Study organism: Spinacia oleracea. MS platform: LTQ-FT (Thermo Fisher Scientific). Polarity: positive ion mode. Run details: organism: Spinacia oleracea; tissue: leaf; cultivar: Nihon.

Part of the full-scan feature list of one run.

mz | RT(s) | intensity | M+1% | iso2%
818.288 | 1492 | 1.9e4 | - | -
381.036 | 1492 | 1.1e4 | - | -
755.335 | 1492 | 9.0e3 | - | -
612.210 | 1492 | 8.7e3 | - | -
1149.500 | 1494 | 1.3e4 | - | -
810.889 | 1494 | 9.9e3 | - | -
1139.657 | 1494 | 9.0e3 | - | -
913.481 | 1496 | 2.3e4 | - | -
781.438 | 1496 | 2.0e4 | 37 | -
455.353 | 1496 | 1.8e4 | - | -
574.281 | 1496 | 1.6e4 | - | -
1123.682 | 1496 | 1.5e4 | 85 | -
1075.533 | 1496 | 1.5e4 | 48 | -
541.282 | 1496 | 1.3e4 | - | -
649.396 | 1496 | 9.5e3 | - | -
469.354 | 1496 | 9.2e3 | - | -
825.392 | 1496 | 8.7e3 | - | -
540.948 | 1497 | 2.7e4 | - | -
261.554 | 1497 | 2.0e4 | - | -
308.001 | 1497 | 1.2e4 | - | -
789.787 | 1499 | 2.1e4 | - | -
394.900 | 1499 | 1.7e4 | - | -
378.030 | 1499 | 8.4e3 | - | -
691.039 | 1501 | 2.4e4 | - | -
1071.969 | 1501 | 2.1e4 | - | -
614.247 | 1501 | 1.7e4 | - | -
394.885 | 1501 | 1.6e4 | - | -
1063.241 | 1501 | 1.4e4 | - | -
394.878 | 1501 | 1.3e4 | - | -
368.561 | 1501 | 1.2e4 | - | -
425.253 | 1501 | 1.0e4 | - | -
460.689 | 1501 | 9.9e3 | - | -
382.030 | 1501 | 9.5e3 | - | -
1133.392 | 1501 | 8.1e3 | - | -
614.261 | 1502 | 2.4e4 | - | -
552.838 | 1502 | 2.3e4 | - | -
425.262 | 1502 | 2.0e4 | - | -
502.581 | 1502 | 1.8e4 | - | -
789.751 | 1502 | 1.8e4 | - | -
460.700 | 1502 | 1.6e4 | - | -
1072.471 | 1502 | 1.3e4 | - | -
348.411 | 1502 | 9.9e3 | - | -
345.525 | 1502 | 8.3e3 | - | -
523.074 | 1502 | 7.2e3 | - | -
872.219 | 1502 | 7.1e3 | - | -
425.269 | 1504 | 2.7e4 | - | -
921.391 | 1504 | 2.7e4 | - | -
394.894 | 1504 | 2.6e4 | - | -
460.706 | 1504 | 2.4e4 | - | -
347.077 | 1504 | 2.4e4 | - | -
174.369 | 1504 | 2.3e4 | - | -
552.855 | 1504 | 2.0e4 | - | -
348.415 | 1504 | 2.0e4 | 46 | -
261.560 | 1504 | 1.8e4 | - | -
394.902 | 1504 | 1.7e4 | - | -
368.567 | 1504 | 1.6e4 | - | -
223.501 | 1504 | 9.8e3 | - | -
359.741 | 1504 | 9.7e3 | - | -
269.812 | 1504 | 8.9e3 | - | -
269.788 | 1504 | 8.5e3 | - | -
327.692 | 1504 | 7.9e3 | - | -
345.528 | 1504 | 7.2e3 | - | -
174.369 | 1506 | 2.1e4 | - | -
460.713 | 1506 | 1.9e4 | - | -
523.130 | 1506 | 1.3e4 | - | -
522.619 | 1506 | 1.2e4 | - | -
130.779 | 1506 | 1.1e4 | - | -
269.794 | 1506 | 8.0e3 | - | -
127.334 | 1506 | 7.9e3 | - | -
1062.240 | 1507 | 1.7e4 | - | -
539.594 | 1507 | 1.1e4 | - | -
595.131 | 1507 | 9.7e3 | - | -
394.913 | 1507 | 9.6e3 | - | -
345.537 | 1507 | 8.8e3 | - | -
236.184 | 1509 | 2.5e4 | - | -
460.725 | 1509 | 2.1e4 | - | -
1132.390 | 1509 | 2.0e4 | - | -
502.609 | 1509 | 2.0e4 | - | -
394.908 | 1509 | 2.0e4 | - | -
368.576 | 1509 | 1.4e4 | - | -
891.185 | 1509 | 1.2e4 | - | -
1097.709 | 1509 | 9.4e3 | - | -
345.541 | 1509 | 7.9e3 | - | -
308.001 | 1511 | 1.2e4 | - | -
266.233 | 1511 | 8.7e3 | - | -
376.033 | 1511 | 8.6e3 | - | -
588.260 | 1512 | 2.2e4 | - | -
567.136 | 1512 | 1.8e4 | - | -
1071.468 | 1512 | 1.2e4 | - | -
381.036 | 1512 | 8.6e3 | - | -
677.283 | 1514 | 2.6e4 | - | -
994.455 | 1514 | 1.2e4 | 105 | -
691.102 | 1517 | 1.9e4 | - | -
614.314 | 1517 | 1.8e4 | - | -
552.881 | 1517 | 1.4e4 | - | -
502.622 | 1517 | 1.1e4 | - | -
249.206 | 1517 | 8.1e3 | - | -
350.117 | 1519 | 2.6e4 | 22 | -
614.303 | 1519 | 1.9e4 | - | -
691.088 | 1519 | 1.8e4 | - | -
1119.525 | 1519 | 1.6e4 | - | -
789.805 | 1519 | 1.5e4 | - | -
460.729 | 1519 | 1.1e4 | - | -
425.289 | 1519 | 1.0e4 | - | -
1105.545 | 1519 | 9.4e3 | - | -
649.235 | 1519 | 8.9e3 | - | -
812.421 | 1522 | 1.1e4 | - | -
693.279 | 1522 | 7.8e3 | - | -
678.287 | 1522 | 7.6e3 | - | -
1123.682 | 1524 | 2.2e4 | - | -
818.288 | 1524 | 1.4e4 | 48 | -
614.295 | 1524 | 1.3e4 | - | -
669.167 | 1524 | 1.3e4 | - | -
381.036 | 1524 | 1.1e4 | - | -
726.423 | 1524 | 7.0e3 | - | -
1140.660 | 1526 | 1.2e4 | - | -
551.854 | 1526 | 7.5e3 | - | -
236.184 | 1528 | 2.0e4 | - | -
469.354 | 1528 | 1.5e4 | 38 | -
309.998 | 1528 | 1.1e4 | - | -
451.164 | 1529 | 2.1e4 | - | -
552.864 | 1529 | 1.7e4 | - | -
692.367 | 1529 | 1.4e4 | - | -
502.605 | 1529 | 1.2e4 | - | -
378.030 | 1529 | 7.5e3 | - | -
755.335 | 1531 | 1.7e4 | - | -
695.294 | 1532 | 2.5e4 | 28 | -
614.288 | 1532 | 2.4e4 | - | -
1357.593 | 1532 | 2.3e4 | 93 | -
502.594 | 1532 | 1.8e4 | - | -
679.320 | 1532 | 1.6e4 | - | -
425.273 | 1532 | 1.5e4 | - | -
460.717 | 1532 | 1.5e4 | - | -
1149.564 | 1532 | 1.1e4 | 103 | -
610.213 | 1532 | 9.5e3 | - | -
345.539 | 1532 | 8.7e3 | - | -
679.251 | 1532 | 8.7e3 | - | -
266.233 | 1532 | 7.5e3 | - | -
696.326 | 1532 | 7.5e3 | - | -
387.625 | 1532 | 7.0e3 | - | -
509.130 | 1534 | 2.7e4 | 26 | -
552.855 | 1534 | 2.2e4 | - | -
339.654 | 1534 | 2.1e4 | 31 | -
388.211 | 1534 | 1.4e4 | - | -
1287.575 | 1534 | 1.2e4 | - | -
679.800 | 1534 | 1.1e4 | - | -
226.433 | 1534 | 7.2e3 | - | -
691.058 | 1535 | 2.5e4 | - | -
614.277 | 1535 | 2.3e4 | - | -
368.569 | 1535 | 9.3e3 | - | -
382.030 | 1535 | 7.3e3 | - | -
789.767 | 1537 | 1.7e4 | - | -
541.282 | 1537 | 1.6e4 | - | -
425.265 | 1537 | 1.5e4 | - | -
394.890 | 1537 | 1.4e4 | - | -
460.707 | 1537 | 1.3e4 | - | -
368.564 | 1537 | 1.1e4 | - | -
614.267 | 1539 | 2.2e4 | - | -
691.049 | 1539 | 2.1e4 | - | -
552.843 | 1539 | 1.8e4 | - | -
1120.733 | 1539 | 1.4e4 | - | -
502.586 | 1539 | 1.2e4 | - | -
425.269 | 1539 | 1.1e4 | - | -
809.397 | 1540 | 1.4e4 | - | -
1139.656 | 1540 | 1.2e4 | - | -
309.998 | 1540 | 1.0e4 | - | -
1133.506 | 1542 | 2.7e4 | 62 | 23
350.117 | 1542 | 2.7e4 | 22 | -
611.289 | 1542 | 1.9e4 | - | -
394.894 | 1542 | 1.3e4 | - | -
551.353 | 1542 | 1.2e4 | - | -
771.403 | 1544 | 1.1e4 | - | -
308.001 | 1544 | 1.1e4 | - | -
253.557 | 1545 | 1.5e4 | - | -
1115.390 | 1545 | 1.4e4 | - | -
763.283 | 1545 | 1.2e4 | - | -
1063.971 | 1545 | 9.1e3 | - | -
823.376 | 1547 | 1.9e4 | 38 | -
541.615 | 1547 | 7.2e3 | - | -
612.210 | 1548 | 9.2e3 | - | -
308.001 | 1548 | 7.8e3 | - | -
1043.233 | 1550 | 1.9e4 | 46 | -
1078.976 | 1553 | 2.7e4 | - | -
537.095 | 1553 | 2.6e4 | 37 | -
394.900 | 1553 | 2.2e4 | - | -
921.410 | 1553 | 2.2e4 | - | -
1382.081 | 1553 | 2.0e4 | - | -
425.277 | 1553 | 2.0e4 | - | -
1105.680 | 1553 | 2.0e4 | - | -
460.718 | 1553 | 1.9e4 | - | -
394.895 | 1553 | 1.6e4 | - | -
460.709 | 1553 | 1.4e4 | - | -
368.574 | 1553 | 1.4e4 | - | -
537.102 | 1553 | 1.2e4 | - | -
249.206 | 1553 | 1.1e4 | - | -
1059.229 | 1553 | 9.0e3 | - | -
552.860 | 1555 | 2.8e4 | - | -
361.092 | 1555 | 2.3e4 | - | -
1090.271 | 1555 | 2.2e4 | 57 | -
394.904 | 1555 | 2.1e4 | - | -
